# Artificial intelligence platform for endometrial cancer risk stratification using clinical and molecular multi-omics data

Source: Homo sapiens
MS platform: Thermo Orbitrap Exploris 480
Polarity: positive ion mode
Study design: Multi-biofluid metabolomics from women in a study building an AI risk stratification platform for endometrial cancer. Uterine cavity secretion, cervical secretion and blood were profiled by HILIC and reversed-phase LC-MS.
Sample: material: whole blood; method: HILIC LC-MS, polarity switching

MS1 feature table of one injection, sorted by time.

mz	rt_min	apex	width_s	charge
978.857	7.21	5.7e5	8	-
251.953	7.21	5.5e5	10	-
875.764	7.21	5.4e5	7	-
1034.709	7.21	5.3e5	9	-
234.918	7.22	5.2e6	13	-
692.855	7.22	3.1e6	12	-
462.877	7.22	2.3e6	11	-
716.816	7.22	2.1e6	11	-
740.777	7.22	1.7e6	8	-
732.848	7.22	1.7e6	12	-
496.901	7.22	1.4e6	17	-
814.851	7.22	1.4e6	10	-
414.898	7.22	1.2e6	13	-
745.837	7.22	1.0e6	11	-
266.923	7.22	1.0e6	17	-
646.794	7.22	8.9e5	7	-
886.735	7.22	8.7e5	11	1
536.893	7.22	8.5e5	11	-
862.774	7.22	8.5e5	11	-
707.793	7.22	8.3e5	5	-
414.016	7.22	7.2e5	11	-
250.892	7.22	6.1e5	10	-
932.701	7.22	6.1e5	5	-
830.767	7.22	5.9e5	3	-
790.835	7.22	4.8e5	9	-
504.888	7.23	5.0e6	12	-
422.885	7.23	4.4e6	11	1
340.882	7.23	4.2e6	10	-
626.884	7.23	3.6e6	12	-
544.880	7.23	3.1e6	12	-
446.846	7.23	2.4e6	11	-
605.793	7.23	1.9e6	7	-
634.814	7.23	1.6e6	9	-
650.845	7.23	1.4e6	11	-
756.811	7.23	1.3e6	10	1
698.767	7.23	1.3e6	9	1
674.807	7.23	1.2e6	7	-
728.797	7.23	1.0e6	3	-
780.770	7.23	9.4e5	9	-
392.034	7.23	8.9e5	11	-
